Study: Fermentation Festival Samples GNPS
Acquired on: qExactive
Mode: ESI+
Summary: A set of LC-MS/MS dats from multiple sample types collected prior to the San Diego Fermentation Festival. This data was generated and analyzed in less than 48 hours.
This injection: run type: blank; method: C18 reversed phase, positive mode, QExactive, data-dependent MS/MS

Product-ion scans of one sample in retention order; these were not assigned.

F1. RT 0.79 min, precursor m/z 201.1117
119.0859,0.18  123.0805,0.28  125.0597,0.26  127.0753,0.22  137.0959,0.40  141.0909,0.24  155.1065,0.54  165.0909,0.52  183.1014,1.00  195.9433,0.29

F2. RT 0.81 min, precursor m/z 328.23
133.0859,1.00  177.1121,0.22  195.1223,0.05  239.1493,0.04  283.1749,0.35

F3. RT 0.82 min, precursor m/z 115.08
114.9712,0.64  115.0543,0.06  115.0756,1.00  115.0945,0.30

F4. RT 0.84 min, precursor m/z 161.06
114.9711,0.27  126.0437,0.11  137.9867,1.00  139.0514,0.36

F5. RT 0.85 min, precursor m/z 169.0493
109.0286,0.29  111.0078,0.05  111.0441,0.04  126.0311,0.18  141.0544,1.00  154.0258,0.06  169.0493,0.79

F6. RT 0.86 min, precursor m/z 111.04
111.0443,0.38  111.0807,1.00

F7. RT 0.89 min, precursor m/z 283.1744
109.0652,0.04  133.0859,0.97  177.1112,0.17  225.1090,0.14  237.0228,0.04  247.1322,0.06  265.0193,0.20  265.1406,1.00

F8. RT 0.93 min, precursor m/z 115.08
114.9713,0.89  115.0393,0.05  115.0755,1.00  115.0948,0.62

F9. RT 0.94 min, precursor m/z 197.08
109.1018,0.07  125.0598,0.31  133.1011,0.07  137.0958,0.12  151.0388,1.00  151.0750,0.10  151.1112,0.09  179.0701,0.48  179.1059,0.11  197.0805,0.23

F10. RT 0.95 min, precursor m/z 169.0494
109.0286,0.28  111.0078,0.05  111.0442,0.05  125.0597,0.06  126.0312,0.19  141.0545,1.00  154.0259,0.06  169.0493,0.78

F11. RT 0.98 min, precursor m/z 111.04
111.0445,0.38  111.0808,1.00

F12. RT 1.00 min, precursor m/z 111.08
103.7057,0.02  108.3332,0.03  111.0807,1.00

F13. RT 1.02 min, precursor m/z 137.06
109.0653,0.06  109.1014,0.04  119.0850,0.01  122.0363,0.15  137.0596,1.00

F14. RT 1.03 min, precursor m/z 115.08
114.9711,0.74  115.0756,1.00  115.0947,0.44

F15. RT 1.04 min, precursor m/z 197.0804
109.1014,0.05  125.0598,0.29  133.1009,0.05  137.0595,0.04  137.0961,0.05  151.0388,1.00  151.0747,0.06  179.0700,0.44  179.1056,0.07  197.0800,0.21

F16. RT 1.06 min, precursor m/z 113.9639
108.9584,0.17  113.9639,1.00

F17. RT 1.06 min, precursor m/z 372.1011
131.8424,0.04  133.0861,0.06  269.9779,0.07  285.0094,0.30  286.0098,1.00  300.0608,0.15  304.0204,0.06  356.0711,0.09

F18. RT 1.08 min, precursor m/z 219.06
172.9425,0.15  177.9326,0.12  190.9530,0.11  191.0576,0.05  194.9434,0.29  195.9432,1.00  213.9534,0.06  219.0625,0.14

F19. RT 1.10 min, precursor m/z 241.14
116.9660,0.07  123.0805,0.05  176.9319,0.10  181.0856,0.06  194.9432,1.00  212.9533,0.07  213.0230,0.09  217.9592,0.60  223.1313,0.06  241.1405,0.99

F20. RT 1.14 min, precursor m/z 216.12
135.0802,0.07  139.0753,0.07  153.0907,0.05  163.0752,0.12  181.0857,1.00  192.9478,0.31  198.1485,0.05  199.0962,0.18

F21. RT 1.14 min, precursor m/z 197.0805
125.0597,0.27  151.0388,1.00  151.0743,0.05  179.0699,0.43  197.0803,0.16

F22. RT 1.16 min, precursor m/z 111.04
111.0442,0.33  111.0806,1.00

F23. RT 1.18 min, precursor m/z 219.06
154.9319,0.06  172.9426,0.16  177.9319,0.09  190.9529,0.12  194.9430,0.22  195.9431,1.00  203.1422,0.04  213.9523,0.04  219.0631,0.20

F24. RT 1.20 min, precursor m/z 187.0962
105.0702,0.10  123.0804,1.00  141.0907,0.12  151.0751,0.38  169.0858,0.14  187.0965,0.09

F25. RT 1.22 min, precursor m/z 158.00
106.9922,0.78  111.9686,0.05  125.0026,1.00  158.0030,0.05

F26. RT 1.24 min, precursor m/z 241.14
123.0803,0.07  163.1118,0.03  176.9326,0.03  181.0854,0.06  194.9433,0.80  212.9539,0.05  217.9592,0.55  223.1325,0.06  241.1407,1.00

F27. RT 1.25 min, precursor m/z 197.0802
109.1011,0.15  125.0598,0.33  133.1012,0.16  137.0956,0.20  151.0388,1.00  151.0753,0.15  151.1116,0.13  179.0700,0.55  179.1058,0.25  197.0799,0.38

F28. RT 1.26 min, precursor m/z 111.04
111.0440,0.36  111.0807,1.00  111.3193,0.03

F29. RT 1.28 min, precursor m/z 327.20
133.0859,1.00  177.1123,0.05  237.1783,0.05

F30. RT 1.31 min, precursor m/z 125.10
105.0700,0.05  107.0493,0.04  107.0856,0.38  125.0962,1.00

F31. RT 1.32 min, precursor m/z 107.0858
105.0450,0.08  105.0700,0.55  107.0857,1.00

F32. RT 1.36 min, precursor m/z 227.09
123.0805,0.39  140.0466,0.26  155.0701,0.62  167.0700,1.00  178.0625,0.54  181.0493,0.67  181.0853,0.24  209.0806,0.74  209.1161,0.21  227.0903,0.29

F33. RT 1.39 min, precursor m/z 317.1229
167.0703,0.26  170.0568,0.08  182.0573,0.19  185.0808,0.08  194.0572,1.00  197.0806,0.67  209.0802,0.46  235.0963,0.18  251.0919,0.15  263.0908,0.36

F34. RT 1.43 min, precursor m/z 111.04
111.0443,0.31  111.0806,1.00  111.1169,0.03

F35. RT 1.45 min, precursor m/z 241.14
123.0806,0.04  176.9326,0.08  177.0908,0.04  194.9433,0.68  212.9542,0.05  217.9592,0.40  223.1326,0.04  241.1407,1.00

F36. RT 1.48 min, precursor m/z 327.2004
133.0858,1.00  177.1123,0.10

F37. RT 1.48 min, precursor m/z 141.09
116.9662,0.36  117.9662,1.00  123.0806,0.09  123.1168,0.04  141.0906,0.08

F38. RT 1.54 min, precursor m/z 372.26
133.0858,0.58  177.1117,0.18  222.8622,0.05  222.9948,0.05  269.9767,0.06  285.0096,0.39  286.0097,1.00  303.0193,0.05  327.1996,0.05  356.0700,0.24

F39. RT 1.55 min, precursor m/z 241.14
123.0805,0.04  135.0804,0.05  176.9325,0.07  194.9432,0.87  205.1226,0.05  212.9533,0.05  217.9592,0.50  241.1407,1.00

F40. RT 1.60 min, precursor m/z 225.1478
119.0857,0.37  121.1011,0.36  123.0805,0.52  123.1168,0.33  137.0957,0.29  149.0961,0.91  196.9036,0.50  199.0644,0.31  207.1372,1.00  217.0742,0.34

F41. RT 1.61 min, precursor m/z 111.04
100.1286,1.00

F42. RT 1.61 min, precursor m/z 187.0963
105.0700,0.11  123.0804,1.00  141.0908,0.17  151.0751,0.22  169.0857,0.09  187.0963,0.08

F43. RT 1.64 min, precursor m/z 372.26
133.0858,1.00  177.1119,0.26  196.0676,0.05  264.8767,0.04  269.9781,0.08  285.0096,0.27  286.0088,0.85  300.0620,0.10  327.2033,0.08  356.0706,0.09

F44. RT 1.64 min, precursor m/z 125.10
105.0698,0.05  107.0858,0.36  114.9711,0.04  125.0961,1.00

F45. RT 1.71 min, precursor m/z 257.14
105.0702,0.12  133.0647,0.63  137.0596,1.00  165.0909,0.36  200.9180,0.09  228.9125,0.07

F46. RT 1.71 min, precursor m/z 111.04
104.7241,1.00

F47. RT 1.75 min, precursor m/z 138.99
115.9701,1.00  121.0286,0.10

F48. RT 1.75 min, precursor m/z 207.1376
107.0854,0.17  119.0857,0.11  123.0804,0.26  149.0959,1.00  155.9768,0.10  161.1318,0.14  165.1268,0.13  189.1274,0.16  196.9042,0.13  207.1376,0.71

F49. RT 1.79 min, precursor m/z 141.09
113.0966,0.05  116.9663,0.37  117.9662,1.00  123.0805,0.09  141.0907,0.15

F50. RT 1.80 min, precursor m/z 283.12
247.1314,0.05  265.1407,1.00

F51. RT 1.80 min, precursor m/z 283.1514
265.1406,0.31  283.1507,1.00

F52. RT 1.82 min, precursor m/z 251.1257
116.9660,0.03  145.1015,0.02  152.0465,0.02  173.0962,0.03  197.0111,0.02  205.1223,0.02  222.9032,0.03  233.0281,0.06  233.1176,0.03  251.1250,1.00

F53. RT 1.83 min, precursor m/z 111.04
111.0444,0.34  111.0807,1.00

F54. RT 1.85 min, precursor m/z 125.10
105.0703,0.02  107.0859,0.38  109.0651,0.03  116.9665,0.02  125.0961,1.00

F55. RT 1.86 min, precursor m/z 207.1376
107.0857,0.18  119.0856,0.15  121.1013,0.09  123.0805,0.34  147.1167,0.11  149.0960,1.00  161.1323,0.11  165.1273,0.14  189.1274,0.22  207.1377,0.75

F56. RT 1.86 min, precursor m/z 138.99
115.9702,1.00  121.0285,0.10  121.1011,0.05

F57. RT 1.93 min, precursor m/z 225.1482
107.0859,0.38  119.0857,0.49  121.1013,0.51  123.0805,0.69  139.0753,0.32  149.0960,0.84  161.1323,0.39  165.1273,0.29  189.1271,0.32  207.1372,1.00

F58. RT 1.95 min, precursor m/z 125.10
105.0700,0.02  107.0858,0.34  109.0652,0.02  125.0962,1.00

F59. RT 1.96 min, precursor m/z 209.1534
107.0859,0.36  109.0649,0.33  121.1013,0.39  123.0805,1.00  133.1012,0.51  149.0597,0.35  149.0959,0.39  151.1116,0.63  177.0539,0.48  209.1534,0.55

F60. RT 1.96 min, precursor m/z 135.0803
105.0702,0.10  107.0493,0.15  107.0858,1.00  109.0650,0.07  117.0699,0.09  135.0804,0.47

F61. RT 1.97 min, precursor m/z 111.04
100.7415,1.00

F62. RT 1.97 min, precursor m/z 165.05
105.0338,0.04  116.9663,0.09  118.9631,0.15  119.0492,0.11  139.9820,0.06  141.9782,1.00  147.0439,0.78

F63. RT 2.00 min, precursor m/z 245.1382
105.0338,0.04  107.0858,0.22  111.0807,0.05  121.1012,0.10  125.0961,1.00  135.0805,0.12  171.1012,0.14  189.1118,0.63  227.1278,0.25  245.1375,0.43

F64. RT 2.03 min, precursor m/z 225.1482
119.0856,0.30  121.1013,0.32  123.0805,0.59  137.0959,0.24  139.0751,0.40  149.0960,0.50  161.1322,0.26  165.1273,0.23  167.1063,0.23  207.1376,1.00

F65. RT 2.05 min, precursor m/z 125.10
105.0701,0.04  107.0858,0.32  125.0961,1.00

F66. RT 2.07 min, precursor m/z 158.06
106.9922,0.76  125.0025,1.00

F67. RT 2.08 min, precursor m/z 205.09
139.0515,0.04  145.1008,0.02  149.0231,0.04  161.0644,0.19  163.0276,0.02  163.1113,0.02  183.0775,0.42  205.0906,1.00

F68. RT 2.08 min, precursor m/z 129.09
101.0599,0.21  111.0442,0.06  111.0807,1.00  112.1309,0.05  129.0911,0.58

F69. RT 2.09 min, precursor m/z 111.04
111.0442,0.17  111.0806,1.00

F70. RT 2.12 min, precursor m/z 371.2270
133.0858,1.00  177.1116,0.10  209.1538,0.06  231.0538,0.05  268.9773,0.06  285.0093,0.63  299.0606,0.08  303.0193,0.05  355.0694,0.08

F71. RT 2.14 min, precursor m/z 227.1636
107.0857,0.35  109.1014,0.88  121.0285,0.54  121.1011,0.38  123.0804,1.00  125.0960,0.51  133.1008,0.42  151.1116,0.85  165.0542,0.36  209.1531,0.61

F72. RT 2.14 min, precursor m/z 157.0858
111.0806,1.00  121.0648,0.16  129.0907,0.08  139.0752,0.15  157.0844,0.34

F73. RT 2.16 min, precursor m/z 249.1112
129.0697,0.06  131.0854,0.10  159.0802,0.21  161.0956,0.12  187.0750,0.20  189.0908,0.09  204.0780,0.09  231.0546,0.06  231.1014,0.10  249.1115,1.00

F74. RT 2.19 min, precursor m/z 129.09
111.0807,1.00  129.0911,0.51

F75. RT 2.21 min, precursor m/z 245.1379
107.0858,0.17  125.0961,1.00  135.0803,0.11  153.0906,0.09  171.1013,0.18  189.1118,0.74  221.9939,0.10  227.0589,0.11  227.1275,0.24  245.1377,0.47

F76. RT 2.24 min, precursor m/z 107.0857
105.0448,0.04  105.0702,0.42  107.0858,1.00

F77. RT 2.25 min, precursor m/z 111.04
111.0441,0.33  111.0807,1.00

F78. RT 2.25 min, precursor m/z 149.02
105.0338,1.00  131.0491,0.04  149.0233,0.23

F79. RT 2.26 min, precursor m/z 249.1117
129.0700,0.06  131.0854,0.09  157.0644,0.05  159.0802,0.21  161.0957,0.13  187.0751,0.19  189.0907,0.13  204.0779,0.08  231.1013,0.07  249.1116,1.00

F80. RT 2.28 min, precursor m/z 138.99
115.9702,1.00  121.0285,0.23  121.1014,0.12

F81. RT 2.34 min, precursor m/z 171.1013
101.0964,0.06  107.0858,0.65  111.0807,0.09  125.0961,1.00  135.0804,0.09  153.0907,0.04  171.0998,0.05

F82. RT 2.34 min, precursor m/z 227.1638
109.1014,1.00  121.0284,0.37  123.0805,0.75  125.0961,0.34  127.1117,0.37  133.1010,0.30  151.1115,0.80  165.0544,0.54  191.1426,0.30  209.1533,0.54

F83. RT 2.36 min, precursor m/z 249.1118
129.0699,0.05  131.0854,0.10  157.0647,0.05  159.0802,0.23  161.0958,0.09  187.0751,0.21  189.0907,0.12  204.0778,0.11  231.1012,0.11  249.1119,1.00

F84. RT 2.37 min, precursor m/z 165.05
105.0338,0.11  116.9663,0.09  118.9632,0.17  119.0858,0.06  121.0285,0.38  139.9820,0.06  141.9782,1.00

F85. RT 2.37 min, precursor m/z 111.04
102.8358,1.00

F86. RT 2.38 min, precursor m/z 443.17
105.0337,0.06  149.0596,0.17  233.0780,1.00  247.0074,0.07  273.0229,0.22  291.0339,0.23

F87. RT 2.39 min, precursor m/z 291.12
105.0337,0.28  116.9661,0.05  220.9920,0.34  247.0076,1.00  261.0232,0.08  268.0531,0.09  273.0233,0.46  291.1198,0.72

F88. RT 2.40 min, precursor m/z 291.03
105.0337,0.24  116.9662,0.06  220.9919,0.37  247.0075,1.00  261.0229,0.10  268.0536,0.07  273.0232,0.48  291.0336,0.55

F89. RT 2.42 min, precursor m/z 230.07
105.0337,1.00  149.0595,0.15  163.0275,0.32  179.0013,0.07  181.0383,0.07  197.0117,0.37  207.0537,0.12  215.0221,0.15

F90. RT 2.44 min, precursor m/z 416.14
133.0858,0.67  158.9963,0.36  167.0700,0.31  177.0068,0.20  177.1121,0.15  197.0115,0.18  219.1010,0.20  249.1117,1.00  267.0529,0.35  271.0480,0.15

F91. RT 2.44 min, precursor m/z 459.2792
105.0333,0.05  133.0858,1.00  177.1117,0.11  233.0785,0.20  249.1098,0.11

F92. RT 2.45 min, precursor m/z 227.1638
109.1013,1.00  121.1012,0.23  123.0805,0.46  125.0961,0.27  127.1117,0.29  133.1011,0.19  149.1322,0.17  151.1115,0.65  191.1428,0.20  209.1533,0.35

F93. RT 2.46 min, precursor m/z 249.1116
131.0854,0.08  157.0648,0.05  159.0801,0.27  161.0961,0.09  171.0802,0.06  187.0751,0.21  189.0905,0.13  204.0776,0.13  231.1009,0.10  249.1116,1.00

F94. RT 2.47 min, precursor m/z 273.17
105.0337,0.17  116.9663,0.03  202.9817,0.02  219.0129,0.02  220.9921,0.19  229.0450,0.01  247.0077,0.31  261.0241,0.04  273.1667,1.00

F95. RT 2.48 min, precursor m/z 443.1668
105.0337,0.07  149.0596,0.25  187.0079,0.04  233.0781,1.00  247.0077,0.08  273.0232,0.33  291.0338,0.35

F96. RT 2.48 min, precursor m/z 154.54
100.9913,0.12  105.0338,1.00  106.0370,0.06  109.1014,0.29  111.0804,0.05  113.9639,0.23  119.0017,0.17  131.9742,0.06  140.0466,0.07  145.0170,0.11

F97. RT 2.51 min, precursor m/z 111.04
102.3249,1.00

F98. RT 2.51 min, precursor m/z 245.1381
107.0858,0.18  125.0961,1.00  135.0803,0.11  143.1063,0.06  153.0908,0.09  171.1014,0.19  189.1119,0.67  227.0586,0.08  227.1273,0.28  245.1379,0.42

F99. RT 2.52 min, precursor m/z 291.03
105.0337,0.26  116.9664,0.05  220.9922,0.37  247.0077,1.00  261.0233,0.10  273.0232,0.47  291.0338,0.53

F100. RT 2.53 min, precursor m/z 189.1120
107.0859,0.18  125.0961,1.00  135.0804,0.08  143.1065,0.05  153.0906,0.07  165.9813,0.07  171.1014,0.10  189.1118,0.32

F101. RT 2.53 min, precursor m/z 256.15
105.0338,1.00  106.0371,0.23  134.0303,0.06  143.0362,0.44  145.0170,0.06  149.0601,0.32  163.0275,0.39  221.1164,0.08  227.0578,0.08  245.0693,0.34

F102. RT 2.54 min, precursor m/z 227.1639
109.1014,1.00  123.0805,0.33  125.0961,0.19  127.1117,0.34  133.1011,0.16  149.1323,0.15  151.1116,0.45  173.1323,0.13  191.1427,0.15  209.1533,0.29

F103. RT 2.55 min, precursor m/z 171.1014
101.0962,0.08  107.0858,0.58  111.0807,0.07  125.0961,1.00  135.0807,0.09  153.0911,0.05  171.1003,0.04

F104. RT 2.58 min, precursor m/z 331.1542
137.0596,0.57  151.0752,1.00  163.0752,0.32  189.0908,0.34  227.1064,0.49  253.0858,0.21  253.1219,0.26  255.1012,0.47  285.1116,0.27  287.1272,0.23

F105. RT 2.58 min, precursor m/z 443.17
105.0338,0.08  149.0596,0.31  187.0076,0.05  233.0781,1.00  247.0074,0.10  273.0232,0.34  291.0337,0.39

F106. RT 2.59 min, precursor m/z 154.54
100.9914,0.10  105.0338,1.00  106.0372,0.06  109.1014,0.23  113.9639,0.20  119.0018,0.14  123.0444,0.05  131.9740,0.06  140.0467,0.19  145.0171,0.10

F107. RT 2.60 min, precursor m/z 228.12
105.0338,0.27  110.1047,0.07  124.0841,0.06  125.0962,0.15  126.0995,0.22  134.1041,0.04  149.0596,1.00  152.1150,0.10  192.1465,0.05  210.1569,0.11

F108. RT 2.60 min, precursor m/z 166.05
100.9913,0.06  105.0338,1.00  106.0372,0.06  119.0017,0.14  142.9665,0.09  142.9788,0.09  145.0170,0.11  163.0276,0.58

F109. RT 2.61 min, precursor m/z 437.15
227.0586,0.19  245.0693,1.00  263.0798,0.59  267.0540,0.10  283.0251,0.05  315.1094,0.08  437.1484,0.18

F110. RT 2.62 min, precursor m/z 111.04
108.0765,1.00

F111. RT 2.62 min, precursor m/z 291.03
105.0338,0.29  116.9664,0.05  220.9921,0.38  247.0076,1.00  261.0231,0.09  273.0231,0.48  291.0339,0.53

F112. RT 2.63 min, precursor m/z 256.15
105.0338,1.00  106.0370,0.20  143.0361,0.23  145.0173,0.12  149.0600,0.22  152.0412,0.05  163.0277,0.49  181.0381,0.10  227.0594,0.12  245.0693,0.37

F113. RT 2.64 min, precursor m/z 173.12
109.1014,1.00  122.0191,0.11  127.1110,0.04  150.0140,0.21  173.1171,0.08

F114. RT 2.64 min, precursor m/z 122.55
100.0246,0.05  105.0338,1.00  105.0444,0.18  116.9664,0.54  117.9662,0.25

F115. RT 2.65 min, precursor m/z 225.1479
107.0858,0.04  119.0858,0.04  127.0755,0.04  137.0961,0.23  149.0961,0.14  165.1273,0.07  189.1273,0.11  207.1378,1.00  225.1465,0.12

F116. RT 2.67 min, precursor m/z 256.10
105.0338,1.00  143.0358,0.48  145.0170,0.09  149.0597,0.15  152.0410,0.15  163.0276,0.52  171.0486,0.09  181.0383,0.11  227.0586,0.13  245.0693,0.45

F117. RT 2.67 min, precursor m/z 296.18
102.0679,0.32  105.0337,0.14  124.0805,0.16  133.0859,1.00  177.1123,0.13  197.0122,0.21  198.0153,0.21  216.0261,0.08  268.0572,0.25  286.0677,0.09

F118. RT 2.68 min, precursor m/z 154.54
100.9913,0.11  105.0338,1.00  106.0371,0.06  109.1014,0.25  113.9639,0.18  119.0017,0.16  119.0856,0.04  137.0959,0.05  140.0465,0.06  145.0170,0.13
